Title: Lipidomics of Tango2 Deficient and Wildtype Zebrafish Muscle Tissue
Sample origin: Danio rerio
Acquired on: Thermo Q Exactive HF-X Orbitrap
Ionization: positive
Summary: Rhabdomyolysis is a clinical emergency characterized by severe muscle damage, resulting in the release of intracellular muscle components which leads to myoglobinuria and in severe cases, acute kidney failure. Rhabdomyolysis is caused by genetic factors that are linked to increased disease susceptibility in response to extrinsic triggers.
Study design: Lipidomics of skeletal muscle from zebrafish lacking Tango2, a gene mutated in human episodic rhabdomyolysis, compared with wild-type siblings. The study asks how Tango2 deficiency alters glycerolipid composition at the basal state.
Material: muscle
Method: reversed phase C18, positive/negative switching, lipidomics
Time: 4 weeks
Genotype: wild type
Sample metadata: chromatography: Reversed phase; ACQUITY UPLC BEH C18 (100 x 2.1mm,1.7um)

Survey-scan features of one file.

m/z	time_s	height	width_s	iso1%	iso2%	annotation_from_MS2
774.6392	711	2.1e9	7	46	12	PC O-36:1, C44H88NO7P [M+H]+
798.6011	711	2.3e8	7	51	16	C43H86NNaO8P+
656.6196	713	6.0e7	8	44	11
662.5726	714	1.6e8	7	42	10	C41H76NO5+
667.5280	714	1.4e8	7	47	11
645.5460	714	1.4e8	7	47	11	C41H72O5 [M+H]+
341.3054	714	1.3e8	7	23	-
577.5197	717	3.6e8	8	42	9	C37H69O4+
339.2896	717	3.5e8	8	24	2	C21H39O3+
603.5354	717	2.5e8	9	42	-	C39H71O4+
313.2738	717	1.7e8	8	21	2	C19H37O3+
617.5123	717	1.6e8	8	42	8
612.5569	717	1.1e8	8	39	9	DG 34:1, C37H70O5 [M+NH4]+
638.5725	717	9.2e7	8	44	10	C39H76NO5+
551.5040	717	6.2e7	11	42	7
730.5750	718	2.4e8	7	45	11	C41H81NO7P+
643.5278	718	1.1e8	9	46	-
892.6795	718	6.0e7	7	59	-	C52H95NO8P+
994.7264	719	6.8e7	8	69	26	C60H101NO8P+
842.6639	721	9.1e8	7	54	16	C48H92NO8P [M+H]+
832.6455	721	7.5e7	8	67	20
816.6484	722	1.2e9	8	52	14	C46H90NO8P [M+H]+
790.6324	722	6.5e8	7	48	14	PC 36:0, C44H88NO8P [M+H]+
811.6698	722	1.1e8	7	49	-
1020.7427	723	1.2e9	7	69	24	C62H103NO8P+
813.6852	725	3.0e9	7	53	15	C47H94N2O6P+
868.6795	725	6.4e8	8	57	17
670.6345	725	9.5e7	8	44	11	C41H83NO5 [M+H]+
808.6671	725	6.0e7	7	-	-	HexCer 42:3;O2, C48H89NO8 [M+H]+
835.6666	726	1.5e8	7	52	16	C47H93N2NaO6P+
819.6945	726	7.4e7	8	53	16
839.7009	727	8.0e7	6	61	15	C49H95N2O6P [M+H]+
1046.7584	729	3.7e8	6	71	26
894.6950	729	1.7e8	12	58	17	PC 44:4, C52H96NO8P [M+H]+
385.2738	729	6.0e7	6	25	-	C25H37O3+
787.6696	730	1.9e9	6	50	13
782.6516	730	9.9e7	8	54	-	HexCer 40:2;O2, C46H87NO8 [M+H]+
809.6506	730	9.3e7	6	51	-
858.6611	731	2.8e8	6	60	20
576.5719	731	2.4e8	6	42	9
628.6032	731	7.7e7	8	50	-	Cer 42:3;O2, C42H79NO3 [M+H-H2O]+
892.6793	732	6.6e7	8	58	-
792.6724	734	1.2e8	7	61	-
832.6651	734	9.9e7	7	48	-
856.6800	738	1.5e8	8	56	14	C49H94NO8P [M+H]+
766.6566	738	1.0e8	7	50	14	C46H89NO8 [M+H-H2O]+
640.6022	738	5.7e7	5	48	-	C43H78NO2+
647.5617	739	1.7e8	7	46	-
815.7007	739	1.5e8	7	50	14	SM 42:1;O2, C47H95N2O6P [M+H]+
830.6645	740	1.6e8	12	51	-	PC 39:1, C47H92NO8P [M+H]+
804.6487	740	1.3e8	7	52	61
825.6859	740	1.2e8	7	54	-	C48H94N2O6P+
834.6620	740	9.5e7	17	65	43
946.7264	740	8.7e7	7	61	19
684.6506	742	9.7e7	7	45	9
666.6399	742	7.2e7	7	48	10	C42H84NO4+
884.6762	742	7.1e7	7	65	-
827.7010	743	2.0e8	15	53	-
590.5877	743	1.9e8	7	45	10	C39H76NO2+
789.6850	743	1.0e8	7	50	-	SM 40:0;O2, C45H93N2O6P [M+H]+
593.5985	744	6.7e7	8	41	8
801.6856	747	6.8e8	7	50	13
691.5878	747	6.7e7	5	47	11	C43H79O6+
860.6772	751	9.4e8	7	60	20
595.4724	751	1.8e8	7	40	11	C39H63O4+
865.6324	751	1.1e8	8	52	18
565.4255	751	9.9e7	7	40	-
843.6502	751	8.0e7	7	-	-
886.6924	753	1.1e9	7	62	21	TG 54:11, C57H88O6 [M+NH4]+
593.4567	753	1.6e8	7	44	-
891.6475	753	1.3e8	7	54	14
869.6657	753	1.0e8	7	-	-
907.6215	753	6.3e7	7	59	27
870.6955	754	1.6e9	8	56	17	C50H96NO8P [M+H]+
605.5507	754	8.8e7	9	42	11	C39H73O4+
1048.7737	755	1.9e8	7	68	27	C64H106NO8P [M+H]+
818.6640	757	2.8e8	7	53	19	PC 38:0, C46H92NO8P [M+H]+
844.6799	758	1.1e9	7	53	15	PC 40:1, C48H94NO8P [M+H]+
896.7109	758	2.2e8	8	58	16
874.6929	758	1.0e8	7	62	30
698.6660	758	7.8e7	7	48	11	C43H87NO5 [M+H]+
841.7165	759	3.0e8	7	54	15	SM 44:2;O2, C49H97N2O6P [M+H]+
810.6593	759	6.1e7	4	55	17
922.7255	761	7.3e7	8	59	19	C54H101NO8P+
654.6383	762	6.8e7	8	46	30
630.6186	763	5.5e8	7	46	11	C42H80NO2+
912.7084	763	4.6e8	7	65	22	TG 56:12, C59H90O6 [M+NH4]+
810.6851	763	1.5e8	5	54	-	HexCer 42:2;O2, C48H91NO8 [M+H]+
648.6290	763	1.1e8	7	47	-	Cer 42:2;O2, C42H81NO3 [M+H]+
850.6751	763	7.2e7	7	60	22
612.6080	763	6.1e7	7	43	10
815.7007	765	1.1e9	7	52	15	SM 42:1;O2, C47H95N2O6P [M+H]+
862.6925	765	9.3e8	9	60	19
567.4410	765	1.5e8	8	41	-	C37H59O4+
845.6656	765	1.2e8	5	62	19
867.6480	765	1.1e8	9	58	19
264.2686	765	1.0e8	11	21	2
604.6030	767	3.5e8	7	46	10	Cer 40:1;O2, C40H79NO3 [M+H-H2O]+
846.2931	767	6.2e7	7	84	70
884.7104	769	7.5e7	8	59	-
794.6872	771	1.0e8	7	51	16	C48H93NO8 [M+H-H2O]+
810.6606	771	6.5e7	11	54	-	C51H88NO6+
888.7083	773	4.0e9	7	64	21	TG 54:10, C57H90O6 [M+NH4]+
593.4567	773	5.1e8	7	43	-	C39H61O4+
871.6817	773	4.9e8	7	62	22
893.6631	773	2.8e8	8	65	20	C57H90O6 [M+Na]+
836.6766	773	2.8e8	18	57	-	TG 50:8, C53H86O6 [M+NH4]+
596.4757	773	1.8e8	8	-	-
909.6373	773	1.2e8	8	62	25
938.7239	774	2.4e8	7	64	22	C61H92O6 [M+NH4]+
858.6952	774	1.4e8	7	49	-	PC 41:1, C49H96NO8P [M+H]+
479.1514	777	7.2e7	148	-	-
867.6478	777	6.2e7	8	60	-
876.7081	778	2.2e8	15	60	-	TG 53:9, C56H90O6 [M+NH4]+
829.7164	779	1.1e8	12	55	15
824.6758	781	1.6e8	8	59	-	TG 49:7, C52H86O6 [M+NH4]+
914.7240	782	1.5e9	8	66	22	C59H96NO6+
897.6968	782	1.4e8	8	-	-
919.6790	782	1.3e8	8	64	22	C59H92NaO6+
619.4724	782	1.3e8	8	44	-
935.6531	782	6.3e7	8	64	28
850.6926	784	2.0e8	15	61	-	TG 51:8, C54H88O6 [M+NH4]+
812.6767	784	1.8e8	11	56	-	TG 48:6, C51H86O6 [M+NH4]+
618.6187	784	1.3e8	7	43	9
964.7396	784	1.2e8	7	68	25
898.7276	785	4.5e8	7	59	18
543.4412	785	6.4e7	15	38	-	C35H59O4+
569.4567	786	1.5e8	12	40	-
924.7435	786	6.3e7	9	64	14	C54H103NO8P+
872.7110	788	7.9e8	7	-	-
846.6961	788	1.0e8	5	-	-
890.7239	790	5.6e9	11	63	21
595.4722	790	1.4e9	8	42	-	C39H63O4+
874.7008	790	5.1e8	9	31	-
895.6789	790	2.9e8	12	66	-
911.6527	790	1.1e8	12	59	25
940.7392	793	2.9e8	12	71	-	TG 58:12, C61H94O6 [M+NH4]+
826.6923	793	1.8e8	13	58	-	TG 49:6, C52H88O6 [M+NH4]+
593.4567	794	2.2e8	11	43	-	C39H61O4+
843.7323	794	1.2e8	7	56	17	C49H99N2O6P [M+H]+
990.7554	794	6.6e7	8	80	-	C65H96O6 [M+NH4]+
658.6499	794	6.5e7	5	50	-	Cer 44:2;O2, C44H85NO3 [M+H-H2O]+
621.4880	796	1.4e8	13	46	-
899.7125	796	1.3e8	13	67	22
902.7236	796	6.0e7	19	-	-	TG 55:10, C58H92O6 [M+NH4]+
632.6343	798	3.0e8	5	48	10	Cer 42:1;O2, C42H83NO3 [M+H-H2O]+
852.7083	800	8.4e8	7	60	19	TG 51:7, C54H90O6 [M+NH4]+
835.6818	800	9.8e7	7	64	22
557.4568	800	9.1e7	8	39	-
559.4726	800	7.8e7	7	-	-
583.4723	800	6.4e7	12	36	-	C38H63O4+
864.7084	802	2.0e9	8	62	-	TG 52:8, C55H90O6 [M+NH4]+
838.6927	802	1.1e9	8	57	-	TG 50:7, C53H88O6 [M+NH4]+
599.5037	802	4.1e8	7	43	10
573.4881	802	2.8e8	7	42	9
565.4255	802	1.8e8	8	42	-	C35H58NaO4+
847.6815	802	1.6e8	8	61	-
869.6636	802	1.2e8	8	64	-
821.6659	802	8.9e7	8	54	-
543.4411	802	8.1e7	8	41	-	C35H59O4+
886.7268	802	7.7e7	11	55	-	C51H101NO8P+
843.6483	802	6.7e7	8	54	-
916.7395	804	1.3e9	15	66	-
921.6941	805	9.7e7	7	57	-
861.6973	805	7.2e7	15	-	-
878.7237	806	5.8e8	15	60	-
814.6923	806	1.8e8	17	55	-	TG 48:5, C51H88O6 [M+NH4]+
966.7551	806	1.6e8	7	70	-	C63H96O6 [M+NH4]+
545.4567	808	2.1e8	8	40	-
823.6815	808	1.4e8	12	60	21
845.6633	808	6.9e7	13	53	-
887.6530	808	6.2e7	11	62	26
866.7236	809	3.4e9	19	61	-	TG 52:7, C55H92O6 [M+NH4]+
571.4723	809	6.5e8	8	40	-	C37H63O4+
849.6970	809	4.2e8	11	64	-	C55H92O6 [M+H]+
871.6788	809	1.9e8	11	62	-
595.4723	810	6.2e8	13	43	-	C39H63O4+
882.7305	810	6.4e7	7	59	19
597.4878	812	9.4e8	8	43	-	C39H65O4+
875.7125	812	7.0e8	13	62	-
926.7609	812	8.7e7	7	60	-
840.7078	813	1.2e9	13	59	18	TG 50:6, C53H90O6 [M+NH4]+
567.4409	813	1.8e8	7	42	-	C37H59O4+
942.7549	814	3.3e8	16	69	-	TG 58:11, C61H96O6 [M+NH4]+
802.6925	814	6.4e7	16	48	-	TG 47:4, C50H88O6 [M+NH4]+
900.7432	816	2.1e8	5	74	-	PC 44:1, C52H102NO8P [M+H]+
904.7393	816	1.5e8	16	63	-	C58H94O6 [M+NH4]+
992.7712	816	9.4e7	7	72	35	C65H98O6 [M+NH4]+
859.6783	816	5.7e7	17	55	-
854.7236	817	1.2e9	12	60	18	TG 51:6, C54H92O6 [M+NH4]+
559.4721	817	2.3e8	8	38	-	C36H63O4+
828.7081	817	1.7e8	20	62	-	TG 49:5, C52H90O6 [M+NH4]+
837.6972	817	1.5e8	12	67	-	C54H93O6+
892.7393	818	5.5e9	15	63	21	TG 54:8, C57H94O6 [M+NH4]+
897.6942	818	2.3e8	15	65	-
877.7193	818	1.4e8	13	-	-
913.6682	818	6.4e7	15	65	-
593.4565	820	5.5e8	7	41	-
585.4879	823	1.6e8	12	42	-	C38H65O4+
885.6949	825	6.4e7	11	58	25
930.7545	825	5.8e7	12	-	-	C60H100NO6+
880.7395	827	1.3e9	11	62	20	TG 53:7, C56H94O6 [M+NH4]+
816.7080	827	5.1e8	8	57	17
863.7127	827	1.5e8	11	-	-
790.6925	827	1.4e8	7	57	14
923.7104	827	1.2e8	8	67	26
521.4567	827	6.5e7	8	40	-
918.7551	828	2.5e9	8	66	22
901.7275	828	2.2e8	8	64	22
945.7572	828	2.0e8	5	70	23
619.4722	828	1.4e8	7	51	-
545.4568	828	1.0e8	11	47	-
623.5037	828	1.0e8	9	46	-	C41H68O5 [M+H-H2O]+
587.5036	828	7.6e7	8	46	-
968.7714	829	1.2e8	8	72	-	C63H98O6 [M+NH4]+
547.4725	829	1.2e8	9	43	-	C35H63O4+
842.7235	831	1.2e9	11	58	18	TG 50:5, C53H92O6 [M+NH4]+
873.6943	831	1.2e8	17	60	-
825.6972	831	1.1e8	9	60	18	C53H93O6+
543.4409	831	6.1e7	11	32	-	C35H59O4+
569.4567	832	1.1e8	12	43	-
899.7103	833	1.7e8	19	62	-
894.7551	835	8.4e9	11	64	21
599.5035	835	1.4e9	9	42	-
877.7283	835	1.0e9	11	66	21
804.7080	835	9.2e7	13	48	-	TG 47:3, C50H90O6 [M+NH4]+
859.7167	835	5.7e7	8	60	19
868.7394	836	4.5e9	13	61	19	TG 52:6, C55H94O6 [M+NH4]+
595.4723	836	1.0e9	9	43	-	C39H63O4+
573.4879	836	7.6e8	13	41	-
851.7127	836	5.6e8	12	64	20
944.7705	837	3.3e8	13	69	-	C61H98O6 [M+NH4]+
863.6911	839	1.8e8	7	62	-
906.7551	840	1.9e8	21	71	-	TG 55:8, C58H96O6 [M+NH4]+
903.7436	840	1.9e8	13	65	24
968.7714	840	1.1e8	7	70	-	C63H98O6 [M+NH4]+
625.5193	840	1.1e8	12	42	-	C41H69O4+
881.7276	840	9.0e7	5	-	-
621.4881	841	1.5e8	13	45	-
970.7861	841	8.6e7	15	-	-	TG 60:11, C63H100O6 [M+NH4]+
559.4725	843	1.0e8	13	43	-	C36H63O4+
882.7555	844	2.1e9	11	62	20	C56H100NO6+
587.5037	844	3.6e8	9	41	-
865.7292	844	2.5e8	11	75	-
561.4882	844	1.1e8	13	37	-	C36H65O4+
585.4880	844	1.1e8	12	40	-	C38H65O4+
887.7100	844	9.2e7	9	62	28
583.4724	844	8.8e7	9	43	-
861.6943	844	5.9e7	8	57	-
856.7396	845	1.3e9	12	61	19	C54H98NO6+
830.7237	845	4.5e8	13	57	-	TG 49:4, C52H92O6 [M+NH4]+
932.7709	845	1.5e8	9	61	-	C60H98O6 [M+NH4]+
557.4567	845	1.2e8	8	38	-	C36H61O4+
839.7131	845	1.2e8	12	73	-
593.4568	847	7.1e7	5	48	-
920.7706	848	1.9e9	13	66	23	C59H102NO6+
908.7711	848	3.5e8	15	62	-	TG 55:7, C58H98O6 [M+NH4]+
925.7254	848	7.7e7	12	66	-
792.7085	848	6.4e7	9	56	17	TG 46:2, C49H90O6 [M+NH4]+
971.7903	848	6.3e7	15	94	-
547.4728	849	9.5e7	9	41	-
875.7107	851	1.1e8	16	67	-	C55H96O6 [M+Na]+
844.7395	852	3.0e9	8	59	17	C53H94O6 [M+NH4]+
571.4725	852	6.9e8	8	41	-
818.7237	852	6.0e8	11	56	18
575.5037	852	4.9e8	12	43	-
549.4881	852	3.7e8	8	41	-	C35H65O4+
827.7130	852	2.4e8	8	58	19
545.4568	852	2.3e8	8	39	-
849.6944	852	7.6e7	8	58	-	C53H94NaO6+
523.4726	852	7.0e7	11	39	-	C33H63O4+
896.7709	855	6.0e9	13	63	20	TG 54:6, C57H98O6 [M+NH4]+
870.7553	855	4.8e9	12	61	20	TG 52:5, C55H96O6 [M+NH4]+
879.7442	855	6.6e8	13	62	21	C57H98O6 [M+H]+
853.7286	855	5.1e8	11	60	21
597.4881	856	8.8e8	12	43	-	C39H65O4+
946.7863	857	3.0e8	21	67	-
905.7592	859	1.4e8	17	67	-
627.5350	859	9.6e7	8	41	-
858.7554	860	1.8e9	13	60	19	TG 51:4, C54H96O6 [M+NH4]+
832.7396	860	1.0e9	9	58	19	TG 49:3, C52H94O6 [M+NH4]+
559.4724	860	3.2e8	12	38	-	C36H63O4+
563.5038	860	2.3e8	13	37	-	C36H67O4+
537.4883	860	1.3e8	9	37	10	C34H65O4+
842.7308	860	9.9e7	15	-	-
815.7130	860	7.0e7	9	65	-	C52H95O6+
595.4725	861	1.9e8	8	41	-
901.7258	861	1.2e8	20	61	-	C57H98NaO6+
935.7718	861	9.7e7	5	71	25
589.5195	864	2.3e8	11	42	-	C38H69O4+
867.7443	864	1.8e8	11	-	-
841.7287	864	1.5e8	15	-	-	C54H97O6+
861.7668	864	7.1e7	15	18	-
561.4883	864	6.7e7	16	39	-
585.4880	865	2.9e8	9	44	-	C38H65O4+
863.7099	865	5.9e7	13	67	-
884.7708	867	2.0e9	11	63	21	C56H102NO6+
910.7865	867	3.7e8	11	63	23
587.5038	867	1.9e8	12	42	-
934.7866	867	1.1e8	11	-	-
974.8194	867	5.9e7	8	71	-	C63H108NO6+
922.7864	868	1.3e9	8	70	-	TG 56:7, C59H100O6 [M+NH4]+
949.7869	868	5.5e8	5	66	23
889.7260	868	8.0e7	9	72	-	C56H98NaO6+
927.7410	868	5.8e7	8	65	-
623.5037	869	1.5e8	8	45	-
794.7237	869	1.2e8	8	63	17
521.4568	869	7.7e7	7	36	-	C33H61O4+
575.5037	871	6.2e8	9	40	-	C37H67O4+
820.7394	871	4.9e8	9	54	17	TG 48:2, C51H94O6 [M+NH4]+
549.4882	871	3.2e8	7	39	-	C35H65O4+
547.4724	871	2.1e8	8	38	-	C35H63O4+
851.7099	871	6.8e7	8	66	-	C53H96O6 [M+Na]+
523.4728	872	6.9e7	8	34	11
903.7417	873	1.2e8	19	57	-
898.7866	875	7.0e9	11	64	21
603.5351	875	6.6e8	11	48	-	C39H71O4+
881.7598	875	5.4e8	11	66	22
872.7710	876	6.8e9	9	62	20
599.5038	876	2.3e9	9	43	-
855.7445	876	5.7e8	9	64	21
846.7554	877	2.1e9	13	60	-	TG 50:3, C53H96O6 [M+NH4]+
573.4881	877	1.4e9	12	41	-
577.5194	877	8.3e8	9	40	-	C37H69O4+
829.7288	877	1.6e8	7	59	20	C53H96O6 [M+H]+
551.5039	879	2.9e8	8	37	8	C35H67O4+
948.8020	879	2.1e8	24	68	-
877.7261	879	1.1e8	17	64	-
849.7651	879	9.4e7	15	-	-
597.4882	880	1.7e8	11	40	-
625.5195	881	1.4e8	12	43	-
808.7398	881	9.7e7	13	56	-
907.7752	881	8.5e7	13	-	-
886.7868	884	2.7e9	11	62	21	TG 53:4, C56H100O6 [M+NH4]+
860.7712	884	2.3e9	9	62	19	TG 51:3, C54H98O6 [M+NH4]+
587.5038	884	6.4e8	11	43	-	C38H67O4+
591.5351	884	3.1e8	11	41	10
565.5196	884	2.6e8	8	43	9
869.7603	884	1.9e8	11	-	-
563.5040	884	1.6e8	12	40	-	C36H67O4+
843.7448	884	1.5e8	7	68	-
865.7262	884	9.0e7	8	65	-	C54H98NaO6+
559.4725	884	7.3e7	7	38	-	C36H63O4+
537.4884	884	6.5e7	12	42	7	C34H65O4+
924.8020	885	9.0e8	15	65	-	TG 56:6, C59H102O6 [M+NH4]+
834.7553	885	4.8e8	12	56	-	TG 49:2, C52H96O6 [M+NH4]+
951.8097	885	2.7e8	11	62	21
950.8178	885	2.3e8	15	-	-	TG 58:7, C61H104O6 [M+NH4]+
561.4882	885	2.0e8	12	40	-	C36H65O4+
589.5192	885	1.8e8	12	38	-	C38H69O4+
936.8025	885	1.5e8	9	74	-	C60H102O6 [M+NH4]+
891.7415	885	1.1e8	11	67	35
927.8101	885	6.4e7	12	-	-
912.8021	887	5.1e8	12	63	22	TG 55:5, C58H102O6 [M+NH4]+
613.5194	887	7.2e7	12	50	-	C40H69O4+
570.5476	891	2.3e8	7	39	10
853.7263	891	7.4e7	11	71	-	C53H98O6 [M+Na]+
848.7710	892	2.2e9	11	61	18	TG 50:2, C53H98O6 [M+NH4]+
822.7552	892	7.0e8	7	58	17
549.4882	892	6.1e8	8	38	-	C35H65O4+
829.7990	892	3.8e8	7	55	17
523.4725	892	1.6e8	8	37	9	C33H63O4+
796.7397	893	7.2e7	11	58	-	TG 46:0, C49H94O6 [M+NH4]+
874.7867	895	5.1e9	12	60	19
601.5195	895	1.7e9	13	43	-	C39H69O4+
575.5038	895	1.6e9	11	41	-	C37H67O4+
577.5193	895	1.0e9	9	39	-
879.7421	895	1.3e8	16	59	-
551.5041	896	4.0e8	8	38	8	C35H67O4+
926.8178	897	8.4e8	12	66	24	TG 56:5, C59H104O6 [M+NH4]+
627.5351	897	2.2e8	8	46	-
631.5667	897	8.1e7	8	53	-
909.7906	897	7.7e7	13	-	-
900.8023	899	4.8e9	12	63	21
599.5040	899	6.0e8	9	45	-
605.5508	899	5.3e8	8	45	10
883.7756	899	3.4e8	8	63	-	C57H102O6 [M+H]+
905.7577	899	1.3e8	15	64	-
573.4883	900	3.6e8	9	38	-
857.7600	900	1.6e8	13	-	-
579.5351	901	3.1e8	8	38	9	C37H71O4+
950.8185	901	2.2e8	8	-	-
811.7588	901	7.8e7	12	-	-
862.7868	904	1.6e9	12	61	19	TG 51:2, C54H100O6 [M+NH4]+
836.7710	904	6.9e8	13	56	18	TG 49:1, C52H98O6 [M+NH4]+
589.5195	904	5.1e8	12	42	-	C38H69O4+
563.5039	904	4.9e8	13	41	-	C36H67O4+
537.4883	905	1.8e8	12	34	8	C34H65O4+
888.8024	907	1.9e9	11	61	21
953.8247	907	3.3e8	8	64	22
591.5351	907	2.7e8	12	40	-	C38H71O4+
928.8058	907	2.6e8	5	30	9
565.5197	907	1.7e8	12	40	10
587.5039	907	1.4e8	9	44	-
810.7552	907	1.3e8	12	-	-
893.7573	907	1.0e8	9	79	37
593.5508	907	1.0e8	8	42	9
867.7416	907	7.4e7	11	81	-
871.7746	907	7.3e7	9	-	-
952.8332	908	3.6e8	11	-	-
